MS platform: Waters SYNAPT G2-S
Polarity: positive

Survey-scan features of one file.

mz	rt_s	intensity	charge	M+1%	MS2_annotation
663.452	76	7.5e5	1	42	Tris(2,4-di-tert-butylphenyl)phosphate, C42H63O4P [M+H]+
721.505	76	5.3e5	1	44
701.408	76	3.3e5	1	42
607.390	76	9.6e4	-	-
430.243	81	4.3e4	-	-
337.273	81	3.7e4	-	-
414.964	81	3.5e4	-	-
119.086	81	3.5e4	-	-
301.216	81	2.1e4	-	-
479.277	81	2.1e4	-	-
285.221	81	1.7e4	-	-
523.302	81	1.6e4	-	-
195.123	81	1.1e4	-	-
423.330	85	1.3e5	-	-
385.273	85	1.3e5	-	-
133.086	85	1.5e4	-	-
567.329	85	1.3e4	-	-
105.070	85	1.1e4	-	-
283.174	85	1.1e4	-	-
638.394	90	5.6e4	-	-
387.288	90	4.3e4	-	-
444.382	90	2.9e4	-	-
445.292	90	1.5e4	-	-
309.220	90	1.3e4	-	-
271.060	93	3.2e4	-	-
360.362	97	5.6e4	1	27
844.523	102	1.1e6	-	-
820.581	102	4.0e4	-	-
284.331	102	2.7e4	-	-
255.065	102	2.6e4	-	-
780.551	106	2.0e6	1	46
784.579	106	1.3e6	1	32
778.535	106	1.8e5	1	47
792.550	106	5.7e4	1	45
843.510	106	4.1e4	-	-
794.565	106	3.9e4	-	-
758.567	111	7.3e6	-	-	C42H81NO8P+
744.551	111	8.9e4	-	-
766.532	111	5.9e4	-	-
623.501	111	5.4e4	-	-
768.550	111	4.3e4	-	-
496.339	115	7.3e6	-	-	LPC 16:0, C24H50NO7P [M+H]+
478.328	115	7.4e5	-	-
184.074	115	7.2e5	-	-
494.323	115	3.3e5	-	-
502.328	115	2.2e5	-	-
353.247	115	6.7e4	-	-
385.273	115	2.8e4	-	-
371.257	115	2.2e4	-	-
599.501	115	1.9e4	-	-
399.325	115	1.6e4	-	-
240.232	115	1.2e4	-	-
381.314	115	1.1e4	-	-
411.324	115	1.1e4	-	-
123.056	120	2.3e5	1	6
409.183	120	2.1e4	-	-
453.208	120	1.7e4	-	-
365.157	120	1.6e4	-	-
480.277	127	3.1e6	1	27
498.287	127	5.1e5	1	26
355.263	127	1.2e5	1	24
497.303	127	9.4e4	-	-
450.266	127	7.3e4	1	28
126.022	127	5.7e4	-	-
515.313	127	4.8e4	1	29
462.356	127	2.1e4	-	-
309.257	127	1.4e4	-	-
314.142	127	1.2e4	-	-
161.133	127	1.1e4	-	-
452.279	132	1.2e4	-	-
496.272	136	7.9e5	1	27	C26H42NO6S+
552.238	136	4.6e5	1	26
478.261	136	4.0e5	-	-
460.251	136	2.4e5	-	-
536.262	136	1.0e5	1	27
335.237	136	8.6e4	1	24
572.335	136	4.5e4	1	35
514.283	136	4.0e4	1	24
317.226	136	2.2e4	1	26
558.248	136	1.2e4	1	28
646.371	136	1.1e4	1	36
759.571	141	2.0e5	-	-
136.062	141	8.1e4	1	6
590.194	141	6.7e4	1	27
574.219	141	5.0e4	1	27
761.583	141	2.2e4	-	-
298.097	141	1.7e4	1	15
136.040	141	1.6e4	-	-
541.261	141	1.2e4	1	20
250.093	145	1.0e5	1	10
476.246	150	2.1e4	1	31
596.299	150	1.9e4	1	30
550.222	150	1.1e4	1	33
796.524	150	1.1e4	1	44
632.403	153	2.2e4	-	-
394.149	153	1.9e4	1	24
285.098	153	1.2e4	1	17
513.298	157	4.2e4	1	31
167.093	157	3.1e4	-	-
534.228	157	1.2e4	1	29
480.368	162	1.1e4	-	-
806.567	166	5.3e5	1	48	C46H80NO8P [M+H]+
782.567	166	3.6e5	1	44
780.552	166	1.4e5	1	46
465.283	166	1.1e5	1	26
576.235	166	7.4e4	1	28
804.551	166	6.8e4	1	52
560.261	166	1.1e4	1	30
758.567	171	4.7e5	-	-	PC 34:2, C42H80NO8P [M+H]+
756.552	171	1.3e5	1	42
760.578	171	8.3e4	-	-
240.232	171	1.0e4	-	-
592.209	175	1.2e5	1	26
538.243	175	1.5e4	1	31
648.387	183	2.9e4	1	39
516.298	183	1.2e4	-	-
554.253	187	1.5e6	1	27	C27H33FN7O5+
464.271	187	6.8e5	-	-
536.244	187	1.0e5	1	26
462.414	187	3.8e4	1	16
429.239	187	3.7e4	1	26
463.360	187	2.7e4	-	-
518.233	187	2.6e4	1	30
339.260	187	2.5e4	1	12
211.148	187	2.2e4	1	18
420.219	187	2.1e4	-	-
466.269	187	1.9e4	-	-
295.205	187	1.9e4	1	20
462.565	187	1.7e4	-	-
157.101	187	1.6e4	1	19
185.133	187	1.5e4	1	15
197.132	187	1.4e4	-	-
229.158	187	1.4e4	1	16
463.213	187	1.2e4	-	-
411.229	187	1.1e4	1	30
574.351	192	2.4e5	1	28
183.117	192	2.8e4	1	20
463.304	192	2.0e4	-	-
354.173	192	1.9e4	-	-
181.101	192	1.2e4	-	-
463.128	192	1.1e4	-	-
143.085	192	1.1e4	1	18
568.339	201	4.9e5	1	29	LPC 22:6, C30H50NO7P [M+H]+
524.370	205	8.9e5	1	25	LPC 18:0, C26H54NO7P [M+H]+
544.338	205	4.6e5	1	27	C28H51NO7P+
184.074	205	1.1e5	1	5
506.359	205	3.4e4	1	29
504.343	205	2.7e4	1	30
550.328	205	1.7e4	1	32
526.328	205	1.7e4	1	27
548.366	205	1.1e4	1	26
522.353	210	7.1e5	1	24
542.322	210	5.1e4	1	29
510.354	210	2.6e4	1	31
520.339	213	1.2e6	1	26	LPC 18:2, C26H50NO7P [M+H]+
498.287	213	3.4e5	1	25
460.251	213	1.0e5	-	-
136.062	213	5.1e4	1	7
450.266	213	4.5e4	1	27
502.328	213	4.4e4	1	28
480.368	213	4.3e4	1	8
104.107	213	3.9e4	1	7
497.303	213	2.8e4	-	-
515.312	213	1.6e4	-	-
514.284	213	1.6e4	1	25
651.351	213	1.2e4	-	-
496.339	217	3.0e6	1	24	LPC 16:0, C24H50NO7P [M+H]+
478.261	217	1.6e5	1	27
552.238	217	1.4e5	1	27
478.328	217	1.3e5	1	25
335.236	217	4.1e4	1	24
518.322	217	3.1e4	1	27
536.268	217	1.9e4	1	30
353.247	217	1.7e4	-	-
590.193	217	1.4e4	1	33
572.335	217	1.2e4	-	-
317.226	217	1.2e4	-	-
452.280	217	1.1e4	1	22
494.323	222	1.0e5	1	24
534.294	222	1.4e4	1	37
191.049	226	1.7e4	-	-
482.359	226	1.2e4	1	28
526.291	231	3.0e4	1	31
513.298	231	2.6e4	1	32
482.323	231	2.2e4	1	26
502.292	234	3.7e4	1	30
484.280	234	1.2e4	1	28
480.311	239	1.7e4	1	39
268.104	243	2.2e4	-	-
629.356	247	4.7e4	-	-
454.292	247	1.9e4	1	25
632.403	247	1.6e4	1	39
313.273	247	1.2e4	1	19
574.351	256	2.3e5	1	29
538.279	261	2.0e5	1	26
520.269	261	4.8e4	1	31
413.265	261	2.0e4	-	-
502.259	261	1.7e4	-	-
484.248	261	1.4e4	1	31
395.255	261	1.1e4	1	28
462.267	264	6.7e6	1	35
337.252	264	9.3e5	1	23
319.242	264	2.9e5	1	23
209.133	264	1.3e5	1	17	C16H17+
227.143	264	6.1e4	1	17
179.086	264	2.9e4	1	22
165.070	264	2.7e4	-	-
141.070	264	2.6e4	-	-
199.148	264	2.5e4	1	16
128.062	264	2.2e4	-	-
352.157	264	2.2e4	-	-
208.064	264	2.0e4	1	9
293.226	264	2.0e4	1	26
155.086	264	1.9e4	-	-
223.148	264	1.9e4	1	20
225.164	264	1.8e4	1	20
152.063	264	1.8e4	-	-
169.101	264	1.8e4	-	-
462.565	264	1.8e4	1	14
153.070	264	1.6e4	-	-
178.078	264	1.6e4	-	-
227.179	264	1.5e4	1	19
241.159	264	1.4e4	-	-
142.077	264	1.4e4	-	-
368.188	264	1.4e4	1	25
463.223	264	1.4e4	-	-
237.164	264	1.3e4	-	-
171.117	264	1.3e4	1	15
194.109	264	1.2e4	-	-
295.242	264	1.0e4	-	-
516.298	269	2.2e4	1	29
652.336	273	1.5e5	1	33
137.046	277	1.2e6	1	5
119.036	277	3.4e4	-	-
110.035	277	2.9e4	-	-
366.173	286	1.6e4	-	-
240.102	307	1.6e5	1	15	C15H14NO2+
574.351	307	1.5e5	-	-
632.404	307	6.1e4	1	35
632.270	307	1.1e4	1	42
160.076	312	4.4e4	-	-
166.073	312	3.2e4	-	-
612.306	312	1.2e4	1	24
692.392	312	1.1e4	-	-
353.247	315	3.4e5	1	22	C24H33O2+
377.145	315	1.6e5	1	19	C17H21N4O6+
371.257	315	1.2e5	1	25	C24H35O3+
335.237	315	1.1e5	1	24
389.268	315	4.5e4	-	-
317.226	315	3.1e4	-	-
271.169	315	2.9e4	-	-
596.299	315	2.8e4	1	34
414.303	315	1.7e4	-	-
235.148	315	1.6e4	-	-
253.159	315	1.6e4	-	-
260.185	315	1.4e4	-	-
225.124	315	1.3e4	-	-
552.307	315	1.2e4	1	33
631.346	320	4.0e4	1	42
666.383	320	3.6e4	1	42
387.252	320	3.1e4	1	22
413.304	320	2.9e4	-	-
613.334	320	1.5e4	1	45
369.242	320	1.3e4	1	32
411.288	320	1.1e4	1	36
240.232	320	1.1e4	1	19
687.314	324	1.6e4	1	27
534.294	329	4.2e4	-	-
558.294	329	1.5e4	1	27
664.344	329	1.3e4	1	42
465.283	329	1.2e4	-	-
333.334	329	1.1e4	-	-
570.281	333	4.6e4	1	28
316.212	333	1.9e4	1	26
526.312	336	1.0e4	1	32
546.282	341	2.0e4	1	31
616.344	341	1.3e4	1	35
263.139	345	1.1e4	1	19
603.292	350	1.2e5	1	29
341.305	350	8.4e4	1	21
583.323	350	6.1e4	1	28
565.312	350	5.5e4	1	28
659.258	350	4.2e4	1	31
639.289	350	3.4e4	1	30
361.273	350	2.8e4	1	28
621.302	350	2.3e4	1	24
643.284	350	1.9e4	-	-
623.315	350	1.9e4	-	-
585.281	350	1.4e4	-	-
269.226	350	1.1e4	-	-
355.263	354	3.6e6	1	25
207.113	354	5.5e4	1	13
213.164	354	3.1e4	1	15
245.154	354	2.5e4	-	-
159.117	354	2.3e4	1	13
241.195	354	1.9e4	1	20
259.169	354	1.5e4	1	21
145.102	354	1.5e4	-	-
239.179	354	1.5e4	-	-
261.185	354	1.4e4	1	24
120.081	354	1.4e4	-	-
255.210	354	1.3e4	1	20
339.289	354	1.3e4	1	25
273.185	354	1.3e4	1	21
313.216	354	1.1e4	1	24
373.273	359	6.0e5	1	23
447.250	359	3.3e5	1	24
431.276	359	1.0e5	1	25
839.562	359	4.3e4	1	52	C48H80NaO10+
817.581	359	3.8e4	-	-	C48H81O10+
426.320	359	3.5e4	1	27
247.171	359	2.4e4	1	15
505.208	359	1.6e4	1	28
391.284	359	1.1e4	1	28
246.170	362	6.5e4	-	-
460.251	366	5.4e4	1	30
313.274	366	3.1e4	1	22
304.300	366	2.6e4	1	24
537.281	366	1.8e4	-	-
555.291	366	1.5e4	-	-
611.258	366	1.2e4	1	31
332.331	371	4.7e4	-	-
570.248	371	1.8e4	1	30
476.245	371	1.2e4	1	39
338.190	371	1.2e4	-	-
570.281	375	7.5e4	1	30	C28H45NO9P+
173.129	375	4.9e4	-	-
608.237	375	1.8e4	1	27
552.271	375	1.8e4	1	31
385.273	375	1.1e4	-	-
546.281	380	1.9e4	-	-
526.313	380	1.1e4	1	27
137.047	383	2.6e6	1	5
307.044	383	1.4e6	1	10
291.070	383	3.4e5	1	10	C10H12N4NaO5+
559.150	383	1.5e5	1	22	C20H24N8NaO10+
603.291	383	1.3e5	1	31
159.028	383	1.1e5	1	6
341.305	383	9.4e4	1	20
175.002	383	7.1e4	-	-
583.323	383	6.6e4	1	33
119.036	383	6.3e4	-	-
565.312	383	6.1e4	1	28
110.035	383	5.4e4	-	-
659.258	383	3.4e4	1	34
361.273	383	2.9e4	-	-
639.289	383	2.6e4	-	-
643.284	383	2.4e4	1	32
621.301	383	2.4e4	1	32
623.315	383	2.2e4	1	30
585.281	383	1.4e4	1	32
269.226	383	1.2e4	-	-
661.266	383	1.2e4	1	30
313.273	388	2.7e4	1	20
537.281	388	1.7e4	-	-
555.292	388	1.7e4	-	-
488.297	388	1.5e4	1	34
412.284	392	7.4e4	1	27
504.271	392	3.1e4	1	30
329.025	392	1.2e4	-	-
305.161	395	4.2e4	-	-
430.294	395	3.8e4	1	30	C26H40NO4+
232.155	400	1.0e5	1	12
173.081	400	1.1e4	-	-
462.266	404	8.0e5	1	26
120.081	404	3.6e5	1	8
480.277	404	1.4e5	1	27
337.252	404	8.5e4	1	23
536.242	404	6.8e4	1	28
554.253	404	6.1e4	1	32
103.055	404	4.9e4	1	10
520.269	404	3.8e4	1	27
558.225	404	3.8e4	1	29
574.198	404	3.4e4	1	28
319.242	404	2.4e4	1	24
694.147	404	1.5e4	-	-
682.379	404	1.4e4	-	-
166.086	404	1.3e4	-	-
498.286	404	1.3e4	1	31
442.295	404	1.2e4	-	-
465.269	404	1.1e4	-	-
538.279	404	1.1e4	-	-
542.251	404	1.1e4	1	34
595.347	409	4.9e4	1	36
179.068	409	2.6e4	1	9
255.065	409	2.1e4	-	-
431.096	409	1.9e4	-	-
185.098	409	1.8e4	1	16
382.179	413	1.3e5	1	19
338.189	413	7.9e4	1	19
118.066	413	5.0e4	1	9
104.107	413	1.5e4	-	-
188.071	418	1.9e5	1	10
146.060	418	1.3e5	1	8
144.081	418	3.7e4	1	10
170.060	418	1.6e4	-	-
159.092	418	1.1e4	-	-
158.118	421	8.3e5	1	7
307.044	425	7.8e5	1	10
420.134	425	1.9e5	1	19
